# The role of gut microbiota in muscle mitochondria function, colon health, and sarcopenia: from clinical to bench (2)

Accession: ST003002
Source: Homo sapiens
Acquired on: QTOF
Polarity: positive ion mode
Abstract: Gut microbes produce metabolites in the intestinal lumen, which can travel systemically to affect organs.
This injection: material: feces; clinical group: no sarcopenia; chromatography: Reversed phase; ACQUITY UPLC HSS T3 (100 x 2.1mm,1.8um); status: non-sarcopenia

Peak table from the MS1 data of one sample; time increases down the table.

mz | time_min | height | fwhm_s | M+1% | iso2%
312.178 | 3.83 | 8.6e2 | 3 | - | -
427.208 | 3.83 | 5.1e2 | 3 | - | -
227.153 | 3.84 | 5.4e2 | 2 | - | -
225.148 | 3.84 | 5.1e2 | 41 | - | -
239.127 | 3.85 | 9.6e2 | 37 | - | -
81.033 | 3.85 | 2.8e2 | 9 | - | -
104.993 | 3.85 | 4.5e2 | 32 | - | -
183.138 | 3.85 | 3.7e2 | 25 | - | -
379.710 | 3.86 | 1.6e3 | 3 | 38 | -
377.234 | 3.86 | 1.4e3 | 3 | 35 | -
214.144 | 3.86 | 9.0e2 | 5 | - | -
155.107 | 3.86 | 5.1e2 | 22 | - | -
255.121 | 3.86 | 2.4e2 | 3 | - | -
757.359 | 3.87 | 1.3e3 | 3 | - | -
382.189 | 3.87 | 8.6e2 | 3 | - | -
385.219 | 3.87 | 7.2e2 | 5 | - | -
371.198 | 3.87 | 7.1e2 | 3 | - | -
368.720 | 3.87 | 6.5e2 | 2 | - | -
350.233 | 3.87 | 5.5e2 | 4 | - | -
278.211 | 3.87 | 5.0e2 | 3 | - | -
236.183 | 3.87 | 2.5e2 | 3 | - | -
369.249 | 3.88 | 1.4e3 | 4 | - | -
269.142 | 3.88 | 8.5e2 | 3 | - | -
241.144 | 3.88 | 7.9e2 | 32 | - | -
421.305 | 3.88 | 6.2e2 | 3 | - | -
291.125 | 3.88 | 5.7e2 | 2 | - | -
323.185 | 3.88 | 4.0e2 | 35 | - | -
265.142 | 3.88 | 3.9e2 | 39 | - | -
273.063 | 3.89 | 7.6e2 | 2 | - | -
172.134 | 3.89 | 3.7e2 | 11 | - | -
496.304 | 3.90 | 4.0e2 | 3 | - | -
357.236 | 3.90 | 9.6e2 | 3 | 39 | -
223.132 | 3.90 | 8.5e2 | 42 | - | -
307.165 | 3.90 | 8.1e2 | 3 | - | -
351.200 | 3.90 | 5.8e2 | 2 | - | -
329.147 | 3.90 | 5.5e2 | 2 | - | -
113.060 | 3.90 | 5.3e2 | 41 | - | -
697.359 | 3.90 | 4.3e2 | 2 | - | -
297.131 | 3.90 | 4.0e2 | 38 | - | -
321.169 | 3.90 | 3.9e2 | 8 | - | -
498.781 | 3.90 | 3.4e2 | 4 | - | -
359.714 | 3.91 | 1.1e3 | 2 | - | -
717.364 | 3.91 | 1.0e3 | 2 | - | -
692.403 | 3.91 | 8.1e2 | 3 | - | -
324.123 | 3.91 | 7.8e2 | 6 | - | -
362.191 | 3.91 | 5.7e2 | 2 | - | -
348.723 | 3.91 | 4.5e2 | 2 | - | -
109.101 | 3.91 | 3.6e2 | 17 | - | -
339.190 | 3.93 | 1.6e3 | 3 | - | -
69.994 | 3.93 | 3.4e2 | 7 | - | -
85.065 | 3.93 | 3.3e2 | 15 | - | -
107.086 | 3.93 | 3.3e2 | 5 | - | -
267.158 | 3.93 | 2.7e2 | 3 | - | -
251.173 | 3.94 | 1.1e3 | 3 | - | -
256.964 | 3.94 | 1.1e3 | 109 | - | -
145.134 | 3.94 | 3.7e2 | 2 | - | -
292.190 | 3.94 | 2.8e2 | 3 | - | -
404.202 | 3.95 | 8.9e2 | 2 | - | -
195.137 | 3.95 | 3.5e2 | 21 | - | -
523.272 | 3.95 | 2.8e2 | 2 | - | -
801.385 | 3.95 | 1.1e3 | 2 | - | -
520.794 | 3.95 | 9.0e2 | 4 | 50 | -
390.733 | 3.95 | 7.9e2 | 2 | - | -
518.317 | 3.95 | 7.6e2 | 5 | 57 | -
393.211 | 3.95 | 6.6e2 | 2 | - | -
417.215 | 3.96 | 3.1e2 | 4 | - | -
281.175 | 3.97 | 5.1e2 | 38 | - | -
127.076 | 3.97 | 3.0e2 | 10 | - | -
259.202 | 3.98 | 1.1e3 | 4 | - | -
309.076 | 3.98 | 3.1e2 | 2 | - | -
93.070 | 3.98 | 2.9e2 | 4 | - | -
379.249 | 3.99 | 1.5e3 | 3 | 34 | -
381.727 | 3.99 | 1.2e3 | 2 | 44 | -
126.091 | 3.99 | 7.4e2 | 5 | - | -
384.205 | 3.99 | 7.0e2 | 2 | - | -
761.390 | 3.99 | 6.9e2 | 2 | - | -
370.735 | 3.99 | 4.6e2 | 2 | - | -
196.097 | 3.99 | 3.9e2 | 11 | - | -
325.081 | 4.00 | 9.0e2 | 3 | - | -
363.129 | 4.00 | 6.8e2 | 5 | - | -
380.244 | 4.00 | 6.6e2 | 6 | - | -
671.323 | 4.00 | 6.3e2 | 3 | - | -
736.430 | 4.00 | 6.1e2 | 2 | - | -
136.075 | 4.00 | 4.8e2 | 6 | - | -
545.286 | 4.00 | 3.9e2 | 3 | - | -
450.190 | 4.00 | 3.6e2 | 2 | - | -
241.105 | 4.00 | 3.6e2 | 5 | - | -
164.070 | 4.00 | 1.3e3 | 3 | - | -
307.165 | 4.00 | 1.0e3 | 3 | - | -
202.050 | 4.00 | 7.3e2 | 3 | - | -
1062.623 | 4.00 | 4.0e2 | 2 | - | -
542.808 | 4.01 | 1.2e3 | 4 | 56 | -
329.147 | 4.01 | 6.7e2 | 2 | - | -
255.159 | 4.01 | 5.1e2 | 17 | - | -
239.163 | 4.01 | 4.5e2 | 26 | - | -
310.162 | 4.01 | 4.4e2 | 2 | - | -
165.090 | 4.01 | 3.0e2 | 3 | - | -
426.215 | 4.02 | 9.0e2 | 2 | - | -
273.167 | 4.02 | 7.0e2 | 6 | - | -
321.174 | 4.02 | 4.5e2 | 7 | - | -
297.168 | 4.03 | 9.8e2 | 8 | - | -
845.411 | 4.03 | 6.3e2 | 2 | - | -
158.118 | 4.03 | 6.2e2 | 2 | - | -
320.165 | 4.03 | 4.6e2 | 2 | - | -
288.181 | 4.03 | 4.5e2 | 3 | - | -
257.174 | 4.03 | 4.4e2 | 4 | - | -
355.184 | 4.03 | 4.4e2 | 4 | - | -
347.107 | 4.04 | 1.4e3 | 3 | - | -
195.063 | 4.04 | 1.3e3 | 3 | - | -
325.125 | 4.04 | 6.8e2 | 3 | - | -
415.225 | 4.04 | 4.8e2 | 2 | - | -
470.239 | 4.04 | 4.7e2 | 2 | - | -
307.113 | 4.04 | 4.2e2 | 3 | - | -
279.158 | 4.05 | 4.5e2 | 29 | - | -
597.325 | 4.05 | 4.5e2 | 5 | - | -
343.170 | 4.05 | 4.3e2 | 2 | - | -
572.808 | 4.05 | 4.1e2 | 3 | - | -
199.133 | 4.05 | 4.0e2 | 23 | - | -
395.227 | 4.05 | 3.4e2 | 2 | - | -
85.065 | 4.05 | 2.5e2 | 2 | - | -
222.076 | 4.06 | 9.5e2 | 3 | - | -
567.298 | 4.06 | 5.9e2 | 3 | - | -
91.055 | 4.06 | 3.6e2 | 5 | - | -
267.158 | 4.06 | 3.0e2 | 5 | - | -
355.177 | 4.06 | 2.4e2 | 3 | - | -
176.070 | 4.07 | 6.3e2 | 2 | - | -
406.217 | 4.07 | 4.6e2 | 2 | - | -
780.455 | 4.07 | 4.4e2 | 2 | - | -
304.049 | 4.07 | 4.3e2 | 2 | - | -
285.054 | 4.07 | 3.4e2 | 2 | - | -
307.164 | 4.07 | 2.9e2 | 2 | - | -
263.125 | 4.07 | 2.9e2 | 9 | - | -
353.170 | 4.08 | 1.2e3 | 3 | - | -
244.028 | 4.08 | 9.5e2 | 4 | - | -
206.081 | 4.08 | 9.1e2 | 3 | - | -
361.248 | 4.08 | 3.8e2 | 2 | - | -
349.118 | 4.08 | 3.7e2 | 2 | - | -
160.076 | 4.08 | 3.0e2 | 2 | - | -
380.200 | 4.09 | 6.7e2 | 3 | - | -
448.228 | 4.09 | 6.4e2 | 3 | - | -
889.435 | 4.10 | 4.8e2 | 2 | - | -
269.137 | 4.10 | 5.3e2 | 7 | - | -
575.841 | 4.10 | 4.5e2 | 2 | - | -
311.146 | 4.10 | 4.3e2 | 40 | - | -
594.820 | 4.11 | 6.3e2 | 4 | 70 | -
227.113 | 4.11 | 5.8e2 | 2 | - | -
193.122 | 4.11 | 5.2e2 | 3 | - | -
328.190 | 4.11 | 4.7e2 | 2 | - | -
520.289 | 4.11 | 4.5e2 | 2 | - | -
141.023 | 4.11 | 4.3e2 | 3 | - | -
309.130 | 4.11 | 3.1e2 | 8 | - | -
589.311 | 4.12 | 1.1e3 | 4 | 61 | -
109.101 | 4.12 | 6.5e2 | 4 | - | -
425.753 | 4.13 | 1.2e3 | 3 | 39 | -
295.152 | 4.13 | 8.4e2 | 31 | - | -
423.275 | 4.14 | 1.4e3 | 3 | 45 | -
833.469 | 4.14 | 1.1e3 | 3 | 37 | -
375.129 | 4.14 | 4.9e2 | 4 | - | -
428.231 | 4.14 | 3.8e2 | 2 | - | -
917.489 | 4.15 | 1.1e3 | 3 | - | -
475.749 | 4.15 | 5.4e2 | 2 | - | -
404.170 | 4.15 | 4.8e2 | 3 | - | -
383.213 | 4.15 | 2.7e2 | 4 | - | -
616.833 | 4.16 | 1.0e3 | 4 | 77 | -
611.826 | 4.16 | 8.5e2 | 4 | - | -
470.240 | 4.16 | 6.6e2 | 3 | - | -
619.312 | 4.16 | 5.8e2 | 3 | - | -
597.856 | 4.16 | 4.0e2 | 2 | - | -
293.136 | 4.17 | 5.6e2 | 41 | - | -
237.148 | 4.17 | 4.8e2 | 38 | - | -
104.993 | 4.17 | 3.5e2 | 14 | - | -
102.969 | 4.17 | 3.5e2 | 15 | - | -
265.143 | 4.17 | 3.1e2 | 5 | - | -
319.156 | 4.17 | 2.7e2 | 5 | - | -
394.258 | 4.18 | 3.7e2 | 4 | - | -
127.076 | 4.18 | 3.3e2 | 5 | - | -
392.243 | 4.19 | 7.1e2 | 3 | - | -
235.132 | 4.19 | 3.9e2 | 22 | - | -
262.981 | 4.19 | 3.6e2 | 9 | - | -
386.185 | 4.19 | 3.5e2 | 2 | - | -
199.133 | 4.19 | 2.7e2 | 3 | - | -
638.846 | 4.20 | 1.5e3 | 4 | 68 | -
445.288 | 4.20 | 1.3e3 | 3 | 49 | -
180.978 | 4.20 | 1.1e3 | 28 | - | -
447.766 | 4.20 | 1.1e3 | 3 | - | -
641.324 | 4.20 | 8.8e2 | 3 | 47 | -
395.196 | 4.20 | 8.6e2 | 10 | 32 | -
619.868 | 4.20 | 5.1e2 | 3 | - | -
450.244 | 4.21 | 3.4e2 | 2 | - | -
956.559 | 4.22 | 1.5e3 | 3 | 44 | -
256.964 | 4.22 | 1.1e3 | 17 | - | -
492.253 | 4.22 | 4.9e2 | 2 | - | -
961.514 | 4.22 | 4.7e2 | 2 | - | -
141.040 | 4.22 | 3.4e2 | 9 | - | -
194.118 | 4.23 | 5.4e2 | 6 | - | -
455.351 | 4.23 | 3.9e2 | 2 | - | -
309.178 | 4.23 | 3.7e2 | 2 | - | -
331.163 | 4.23 | 3.5e2 | 2 | - | -
279.120 | 4.24 | 3.2e2 | 4 | - | -
663.336 | 4.24 | 8.2e2 | 4 | 70 | -
